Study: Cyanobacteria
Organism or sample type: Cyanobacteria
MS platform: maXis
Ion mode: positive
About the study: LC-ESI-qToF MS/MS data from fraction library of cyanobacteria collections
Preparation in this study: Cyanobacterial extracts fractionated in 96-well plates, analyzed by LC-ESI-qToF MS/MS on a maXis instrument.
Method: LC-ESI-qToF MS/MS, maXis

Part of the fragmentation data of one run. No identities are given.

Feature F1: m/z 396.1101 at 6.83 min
m/z|abundance
58.972|8
86.965|9
116.054|13
162.156|11
172.118|28
173.027|10
177.021|8
218.103|39
219.106|21
220.103|9
222.987|17
223.987|8
229.872|9
270.313|8
294.948|10
315.190|11
332.225|10
352.853|9
393.202|10
393.727|10
394.207|12
396.112|100

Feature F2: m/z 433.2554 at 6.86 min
m/z|abundance
126.063|7
128.150|7
156.043|8
171.001|7
178.172|9
221.116|7
226.950|24
231.119|7
274.151|8
321.145|8
333.071|7
336.176|7
359.029|8
362.928|7
394.370|7
415.315|7
417.341|11
431.258|8
431.285|14
431.323|7
431.395|10
433.255|100

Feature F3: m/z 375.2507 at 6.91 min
m/z|abundance
116.054|4
170.125|3
172.118|12
191.184|4
226.184|4
255.083|3
258.169|4
265.170|3
277.138|3
281.202|4
291.197|3
297.236|4
313.161|3
313.203|4
329.015|4
333.132|5
351.148|8
357.285|3
369.317|4
373.161|5
373.233|3
375.250|100

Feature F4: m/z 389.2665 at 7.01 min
m/z|abundance
142.045|4
169.982|4
179.069|13
201.176|4
223.133|4
230.134|4
232.158|4
234.092|11
245.131|4
249.103|4
250.180|5
259.998|5
269.162|4
271.105|4
286.166|6
293.078|4
294.757|4
300.884|4
343.226|4
346.141|4
387.245|5
389.266|100

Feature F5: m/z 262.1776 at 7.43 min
m/z|abundance
55.066|5
119.084|7
120.950|5
135.053|6
155.001|6
170.011|7
179.071|7
182.230|5
200.117|6
216.749|7
217.101|6
220.093|5
221.199|5
225.963|5
232.162|5
241.957|6
249.174|8
256.124|7
259.123|5
259.267|6
262.177|100

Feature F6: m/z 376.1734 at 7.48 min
m/z|abundance
117.066|11
207.986|100
208.987|16
209.990|8
212.960|7
213.128|9
225.990|9
231.071|10
235.155|8
245.109|10
266.115|9
289.140|8
308.737|11
331.243|10
336.056|8
337.210|13
342.173|8
345.276|9
371.160|8
373.195|8
374.305|39
376.175|43

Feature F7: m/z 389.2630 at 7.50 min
m/z|abundance
164.070|8
164.109|8
170.048|7
192.140|8
205.085|7
220.166|12
221.169|15
222.174|7
234.143|8
236.170|14
245.113|8
250.178|13
262.178|100
263.174|13
266.180|8
267.167|10
286.159|9
290.214|9
318.247|7
327.231|8
371.168|7
374.309|13

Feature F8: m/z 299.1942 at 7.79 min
m/z|abundance
107.082|8
113.085|7
119.941|8
123.111|8
135.114|8
139.138|7
149.133|7
152.148|9
182.109|7
184.982|8
186.032|8
190.091|7
220.203|7
233.224|7
251.245|8
257.157|9
261.705|8
270.231|16
283.201|8
293.171|8
297.233|8
299.197|100

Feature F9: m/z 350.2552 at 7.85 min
m/z|abundance
131.004|38
140.140|32
142.119|29
183.985|31
204.934|33
205.119|39
209.115|30
223.133|31
249.150|38
250.145|36
257.064|46
261.891|31
302.709|34
303.187|30
311.129|48
313.272|30
315.306|29
331.228|38
335.676|33
336.289|31
348.266|42
350.258|100

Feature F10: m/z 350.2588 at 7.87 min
m/z|abundance
139.061|79
139.890|75
142.936|83
152.022|81
158.968|96
166.054|83
168.065|98
229.070|83
249.143|100
285.167|89
297.181|75
315.968|92
317.289|79
348.084|77
348.237|81

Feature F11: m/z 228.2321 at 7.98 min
m/z|abundance
76.106|5
95.086|5
97.066|4
109.100|5
128.948|6
138.931|5
140.034|5
145.933|11
146.932|4
149.106|5
158.960|5
163.944|5
175.079|6
184.966|5
185.126|5
186.961|5
189.136|7
195.139|5
195.915|5
196.077|5
213.142|5
228.232|100

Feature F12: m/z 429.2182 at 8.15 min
m/z|abundance
103.981|7
177.156|7
208.890|7
226.951|32
228.953|6
290.930|7
292.910|6
294.874|6
308.251|5
311.298|6
335.269|6
337.031|6
347.246|6
348.304|7
362.921|5
386.820|6
388.242|5
391.177|6
403.762|7
426.199|7
427.303|9
429.219|100

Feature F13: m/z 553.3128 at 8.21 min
m/z|abundance
226.106|5
226.950|4
230.935|6
249.183|6
250.007|4
293.092|5
326.188|6
369.784|6
418.884|5
441.180|5
449.834|5
509.420|6
514.319|4
550.635|4
551.368|4
553.315|100

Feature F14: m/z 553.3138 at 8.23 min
m/z|abundance
172.049|3
202.058|3
259.090|3
273.147|3
288.916|3
359.248|4
362.927|5
393.793|3
412.206|3
414.893|4
416.865|3
418.866|3
423.171|3
480.837|3
485.106|4
489.303|4
502.807|3
506.213|3
529.348|4
550.877|3
551.362|3
553.311|100

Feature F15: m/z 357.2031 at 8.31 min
m/z|abundance
135.052|6
220.931|18
224.929|5
230.128|6
265.255|6
288.919|12
295.293|6
315.898|6
322.285|6
324.328|6
324.673|7
331.295|6
333.103|6
354.297|7
354.412|6
355.122|7
355.156|6
355.199|6
355.279|14
355.320|5
355.407|6
357.204|100

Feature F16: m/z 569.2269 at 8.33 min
m/z|abundance
132.986|6
157.998|5
158.963|11
195.996|7
197.084|7
220.063|5
226.949|20
236.131|6
249.132|6
277.174|6
288.915|7
294.933|7
362.924|11
392.310|6
403.205|6
418.684|8
428.349|7
435.019|6
494.372|7
505.449|6
566.295|6
569.229|100

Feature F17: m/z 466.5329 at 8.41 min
m/z|abundance
149.090|8
220.942|8
231.105|9
238.143|10
239.139|9
258.201|13
316.138|8
321.225|8
330.921|9
341.069|9
353.299|9
357.204|20
399.092|10
400.903|14
430.264|10
430.764|9
430.797|10
442.185|13
447.465|9
456.171|9
464.381|9
466.534|100

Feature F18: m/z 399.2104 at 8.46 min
m/z|abundance
98.973|7
155.031|7
160.122|8
179.121|6
213.076|6
217.022|6
233.136|5
281.218|5
285.103|6
297.212|5
299.226|6
315.194|8
315.689|6
322.146|5
329.214|7
352.323|5
355.760|6
357.201|11
379.135|5
397.305|6
397.436|6
399.210|100

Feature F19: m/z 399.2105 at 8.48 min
m/z|abundance
127.142|2
149.014|2
156.139|2
187.144|1
238.217|2
255.286|2
279.748|1
290.976|2
300.753|1
307.178|2
311.157|1
312.292|2
317.225|2
319.800|1
352.434|2
355.247|2
357.200|2
377.170|2
379.677|2
381.214|2
382.354|2
399.211|100

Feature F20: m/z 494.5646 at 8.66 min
m/z|abundance
152.104|4
176.122|4
210.132|4
220.932|4
226.952|10
235.122|4
245.965|3
261.043|3
283.172|3
288.922|15
331.048|4
364.204|4
368.837|4
373.215|5
426.216|4
442.198|4
446.204|4
450.359|3
487.689|4
492.430|4
492.550|3
494.567|100

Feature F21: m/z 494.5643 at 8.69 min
m/z|abundance
193.941|6
226.943|5
242.295|6
268.292|6
270.306|7
288.920|8
301.199|6
322.693|8
323.817|6
326.904|6
349.233|6
387.258|7
395.071|7
397.274|7
426.898|6
431.165|6
432.157|6
465.395|6
470.319|7
494.566|100

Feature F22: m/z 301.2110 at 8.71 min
m/z|abundance
104.078|4
122.102|4
146.123|3
171.033|4
175.080|4
177.055|3
193.821|4
200.238|4
222.226|4
231.989|4
239.242|5
240.242|7
241.240|4
257.144|4
257.249|18
258.252|34
259.260|5
276.258|4
277.271|4
299.163|4
299.201|4
301.213|100

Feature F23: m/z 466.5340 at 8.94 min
m/z|abundance
151.148|8
242.282|8
246.974|8
329.905|8
331.932|7
332.937|9
351.170|8
353.297|4
354.343|7
357.147|7
399.081|6
399.208|7
424.189|7
426.171|8
444.133|11
464.275|8
464.798|8
466.537|100

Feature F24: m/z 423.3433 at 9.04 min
m/z|abundance
130.161|12
144.927|7
158.976|9
167.063|8
216.921|10
220.925|9
245.153|10
266.056|7
271.092|7
285.143|8
288.926|20
331.219|12
353.305|8
354.309|8
358.868|7
378.202|7
385.171|10
393.364|8
413.060|8
419.186|7
421.305|7
423.344|100

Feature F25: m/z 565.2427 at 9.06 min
m/z|abundance
158.965|7
226.951|12
313.208|5
347.242|5
362.929|16
395.216|7
396.215|8
405.206|5
420.232|8
421.227|5
430.919|8
452.223|4
477.202|5
502.286|4
503.251|8
521.252|4
522.266|6
537.242|11
562.361|6
563.325|9
563.404|9
565.245|100

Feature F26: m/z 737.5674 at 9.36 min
m/z|abundance
169.047|5
201.072|6
226.947|8
242.930|6
246.107|7
345.900|5
363.265|6
378.333|5
385.067|5
399.238|5
430.910|10
469.355|6
498.894|6
523.663|6
566.883|5
570.722|5
599.030|5
602.852|5
672.442|7
735.361|6
735.475|9
737.567|100

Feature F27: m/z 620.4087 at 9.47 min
m/z|abundance
106.092|11
226.948|12
317.686|7
362.926|9
395.015|8
405.294|9
408.249|10
418.941|9
455.984|10
493.135|7
512.858|10
522.611|6
541.895|9
545.250|10
574.257|13
617.427|10
617.952|9
618.417|8
618.493|9
620.409|100

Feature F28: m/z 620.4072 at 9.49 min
m/z|abundance
157.057|6
226.960|9
241.110|7
247.123|6
263.124|6
290.916|6
336.187|6
381.320|6
386.209|6
430.920|7
498.888|6
554.856|6
586.396|6
592.624|6
609.908|6
609.950|8
614.547|6
617.422|11
617.929|6
618.441|10
618.481|8
620.410|100

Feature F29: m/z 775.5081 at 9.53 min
m/z|abundance
113.112|6
199.104|7
214.155|7
226.955|11
227.092|6
267.959|6
293.972|6
389.348|8
399.096|6
399.251|100
399.294|8
400.198|8
400.256|39
401.278|6
420.866|6
431.044|8
431.239|7
464.377|7
495.582|7
706.994|6
770.859|6
773.561|8

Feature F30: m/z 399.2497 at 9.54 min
m/z|abundance
95.088|2
109.102|2
135.084|2
157.100|2
158.109|2
216.861|2
220.942|3
273.111|3
275.240|2
283.268|2
299.127|2
318.169|2
334.057|2
337.664|2
357.152|2
357.358|2
362.160|2
383.324|2
383.354|3
397.242|2
397.327|3
399.250|100

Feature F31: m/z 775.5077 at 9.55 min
m/z|abundance
158.964|8
200.948|8
226.952|13
296.331|10
296.859|7
299.860|8
311.292|7
322.715|9
336.316|8
362.933|10
395.289|9
399.251|100
400.254|40
401.257|11
464.373|10
494.562|7
531.247|7
562.723|7
636.865|8
745.777|8
772.485|8
772.530|8

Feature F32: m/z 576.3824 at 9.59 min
m/z|abundance
121.082|5
158.965|8
161.132|5
226.820|4
226.952|10
254.109|4
309.882|5
385.268|5
424.923|4
439.161|5
440.259|5
440.858|5
537.408|4
565.901|9
566.393|5
566.881|5
573.392|6
573.450|8
573.888|5
573.918|10
574.400|7
576.387|100

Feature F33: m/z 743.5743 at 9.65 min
m/z|abundance
106.966|6
195.000|7
219.179|6
226.951|19
240.903|6
262.175|7
286.250|7
303.187|6
327.937|6
360.865|7
367.321|7
368.323|11
399.250|100
400.118|8
400.254|28
400.297|8
401.254|8
407.131|6
440.808|6
537.960|6
540.887|6
560.363|6

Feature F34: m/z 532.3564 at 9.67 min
m/z|abundance
54.959|7
158.962|6
226.948|10
261.136|5
298.170|6
308.891|5
330.255|6
343.717|5
399.258|5
413.359|5
430.937|7
458.022|5
463.284|6
489.809|7
512.687|7
521.353|5
522.872|6
529.374|17
529.880|10
530.531|7
530.811|7
532.357|100

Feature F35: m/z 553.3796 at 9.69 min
m/z|abundance
181.101|4
185.132|4
188.112|4
226.949|4
243.180|4
259.889|3
270.991|4
281.900|4
288.924|5
330.737|4
341.334|4
415.231|4
443.027|4
509.790|4
514.379|4
517.267|4
542.902|4
543.376|4
550.630|5
551.322|4
551.706|5
553.380|100

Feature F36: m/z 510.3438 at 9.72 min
m/z|abundance
219.114|8
226.953|7
238.918|7
306.901|7
308.891|7
330.248|8
371.153|7
373.203|10
430.157|10
438.248|7
439.131|7
442.858|7
444.985|9
449.792|8
499.344|8
507.306|8
507.869|7
507.900|12
508.259|7
508.329|7
508.581|69
510.347|100

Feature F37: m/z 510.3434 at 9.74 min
m/z|abundance
165.168|10
173.124|8
199.127|13
226.949|10
229.194|8
252.882|8
277.802|8
345.261|11
372.169|10
378.218|8
399.253|14
440.149|8
449.809|8
489.792|8
499.341|11
499.856|9
507.330|10
508.066|10
508.540|16
508.582|81
508.690|8
510.345|100

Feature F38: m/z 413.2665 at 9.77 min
m/z|abundance
169.048|9
183.124|8
196.120|9
217.204|9
245.301|7
245.747|7
273.106|7
288.130|7
305.759|7
324.237|7
333.302|9
349.160|6
362.695|7
371.162|23
394.345|7
404.699|6
410.282|9
410.474|21
411.266|7
411.308|28
411.478|28
413.270|100

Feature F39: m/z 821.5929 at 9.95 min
m/z|abundance
158.966|9
160.937|7
189.006|6
226.951|28
362.926|8
388.851|11
410.066|8
413.261|9
429.240|25
430.244|11
430.919|7
435.246|7
494.579|6
498.890|7
515.901|10
561.874|7
698.171|7
809.069|7
817.485|7
818.573|9
819.427|7
821.598|100

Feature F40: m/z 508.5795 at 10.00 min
m/z|abundance
116.057|8
133.084|11
158.961|8
174.959|9
226.950|15
242.290|8
253.269|10
254.252|8
284.328|9
288.916|8
301.175|8
306.897|10
342.185|8
374.886|9
376.035|9
391.343|7
413.273|11
439.149|9
472.243|9
505.345|9
505.452|9
508.582|100

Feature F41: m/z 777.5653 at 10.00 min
m/z|abundance
158.971|8
200.963|8
212.119|6
226.949|6
276.126|6
294.079|6
294.936|7
331.237|9
362.918|6
379.908|5
384.651|7
385.234|11
386.214|7
413.276|6
496.759|6
522.597|7
660.025|6
707.420|6
772.780|6
774.551|6
775.488|6
777.572|100

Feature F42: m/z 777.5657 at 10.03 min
m/z|abundance
158.965|11
226.947|9
232.908|8
266.180|12
273.200|10
290.923|8
385.185|9
386.233|8
410.480|10
413.268|14
418.302|8
443.378|11
449.155|8
456.834|8
469.292|10
494.564|8
543.347|9
570.158|8
629.078|11
647.424|9
775.880|11
777.570|100

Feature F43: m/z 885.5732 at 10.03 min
m/z|abundance
158.965|7
205.085|5
209.815|7
226.951|18
270.971|6
301.137|5
362.931|9
389.651|5
411.351|5
413.265|34
414.270|19
430.916|6
493.392|6
494.565|60
495.297|100
495.572|32
496.304|33
496.567|9
497.304|7
511.261|6
784.791|6
885.568|19

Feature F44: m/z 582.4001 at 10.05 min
m/z|abundance
165.091|6
226.953|6
277.155|5
306.883|4
308.889|6
311.927|5
332.850|4
347.176|4
347.869|5
371.168|4
376.999|4
379.920|4
435.772|4
444.867|4
447.903|4
453.188|4
514.795|4
545.139|4
551.313|5
579.920|4
580.426|4
582.400|100

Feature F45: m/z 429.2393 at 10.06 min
m/z|abundance
53.912|10
106.051|10
109.104|27
121.101|8
127.111|7
136.877|7
144.979|11
158.964|27
175.012|7
226.952|65
227.957|10
228.956|9
294.932|8
361.323|10
362.337|9
362.932|7
391.208|7
397.059|8
421.651|7
427.279|100
427.367|8
429.235|9

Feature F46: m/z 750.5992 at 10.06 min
m/z|abundance
158.968|3
201.956|3
226.950|4
242.847|3
301.142|14
302.139|5
315.127|4
315.176|3
319.156|3
331.225|3
357.165|3
360.322|3
361.333|5
389.333|4
413.267|100
413.372|3
414.268|30
415.274|6
454.298|4
571.038|3
585.861|3
685.387|3

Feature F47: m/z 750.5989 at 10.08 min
m/z|abundance
167.086|6
226.951|7
235.131|7
301.143|6
302.141|8
346.775|6
360.328|14
361.318|6
361.375|8
413.266|100
414.181|10
414.268|29
415.262|12
419.259|8
439.147|7
442.883|7
456.838|7
491.810|6
562.825|8
573.837|7
578.810|8
748.765|6

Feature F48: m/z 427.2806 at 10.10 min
m/z|abundance
109.107|7
123.111|5
137.119|5
158.962|17
175.019|6
220.935|9
221.189|6
226.949|65
267.258|5
273.222|5
301.138|5
327.227|5
355.793|5
357.134|5
360.318|10
361.189|5
386.181|5
402.011|5
416.947|5
425.263|14
425.497|8
427.282|100

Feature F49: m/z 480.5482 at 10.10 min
m/z|abundance
107.971|8
158.963|8
226.951|8
256.308|9
273.943|8
301.142|8
326.874|8
392.680|8
397.233|7
413.259|18
439.171|8
450.792|8
478.562|8
480.544|100

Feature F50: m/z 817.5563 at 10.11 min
m/z|abundance
200.953|11
212.800|8
226.947|22
227.959|12
302.145|11
308.879|12
316.169|11
320.867|11
387.018|9
398.257|11
409.125|10
413.266|76
414.270|22
427.282|100
428.282|23
429.281|9
447.906|8
515.895|10
616.338|9
684.812|9
815.076|9
815.585|9

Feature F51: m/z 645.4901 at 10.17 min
m/z|abundance
119.012|6
158.966|6
226.950|12
238.134|6
253.154|7
254.899|6
263.133|7
362.925|6
371.175|6
376.883|6
381.180|6
430.925|6
442.871|14
444.859|15
444.892|7
509.125|6
512.160|6
514.862|6
599.772|6
607.851|6
613.882|6
645.490|100

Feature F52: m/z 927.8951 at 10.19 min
m/z|abundance
263.120|8
320.861|12
357.151|9
362.913|8
389.855|10
426.828|11
427.271|13
428.285|15
457.847|8
466.812|8
480.215|11
498.906|9
520.586|8
522.596|100
523.597|65
524.607|16
528.361|9
683.835|8
702.875|8
786.542|9
788.860|8
825.858|10

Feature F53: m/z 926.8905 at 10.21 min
m/z|abundance
158.960|8
226.951|23
242.933|10
320.880|8
324.870|10
326.900|8
430.417|8
430.915|13
447.905|9
450.823|11
493.503|9
520.458|11
521.584|9
522.597|100
523.432|9
523.601|57
524.591|8
525.635|9
566.889|10
608.872|8
791.932|8
923.012|9

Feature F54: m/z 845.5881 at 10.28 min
m/z|abundance
216.926|11
226.950|17
288.929|10
301.145|10
315.160|12
332.278|11
410.716|11
427.283|100
428.285|16
429.288|14
430.913|15
439.281|49
441.299|81
442.301|20
443.265|29
444.263|38
444.870|10
498.898|10
578.953|10
777.578|12
816.065|13
845.587|22

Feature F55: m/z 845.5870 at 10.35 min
m/z|abundance
226.950|3
242.931|2
315.158|4
342.729|2
375.845|2
410.798|2
427.282|100
428.284|21
429.293|4
430.281|3
430.913|4
439.281|13
440.283|5
441.298|89
442.300|35
442.364|3
443.251|9
443.302|9
444.265|5
447.130|2
571.347|2
845.591|4

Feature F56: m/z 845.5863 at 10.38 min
m/z|abundance
226.951|7
242.923|2
315.157|2
362.928|2
363.938|1
425.356|2
427.282|100
428.285|27
429.290|4
430.907|2
439.284|8
440.285|4
441.298|85
442.301|29
442.877|2
443.252|3
443.301|2
444.301|2
459.308|2
566.895|2
714.826|2
845.584|6

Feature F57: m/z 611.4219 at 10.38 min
m/z|abundance
158.964|6
200.952|4
213.108|4
226.958|4
227.951|4
238.144|6
282.315|5
296.332|4
329.164|4
347.799|5
371.172|4
440.822|4
448.894|4
558.712|4
600.415|5
604.496|4
608.741|6
608.944|9
609.326|5
609.446|5
609.679|4
611.425|100

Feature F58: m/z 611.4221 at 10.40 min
m/z|abundance
158.966|6
166.991|2
185.129|3
194.059|2
226.953|5
231.192|2
243.169|3
320.861|2
336.931|6
342.180|3
389.242|2
441.297|3
444.889|3
535.945|3
541.795|3
576.893|3
604.108|3
608.302|2
608.961|3
609.448|5
609.685|3
611.421|100

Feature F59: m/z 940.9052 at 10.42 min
m/z|abundance
158.962|6
226.951|17
242.928|5
320.160|6
354.909|5
363.934|6
441.296|9
456.831|5
462.847|5
516.294|5
521.575|5
522.595|100
523.596|48
524.591|9
531.347|6
536.290|6
566.894|5
672.474|5
702.853|8
804.645|6
872.274|6
922.702|5

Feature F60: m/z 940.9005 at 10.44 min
m/z|abundance
201.002|9
211.179|6
227.009|22
252.940|5
363.017|5
431.024|12
431.485|6
442.980|5
475.334|5
521.709|5
522.729|100
523.737|52
524.422|5
524.734|14
543.207|6
545.399|6
560.328|6
567.022|5
587.375|8
614.875|5
655.969|6
835.022|5
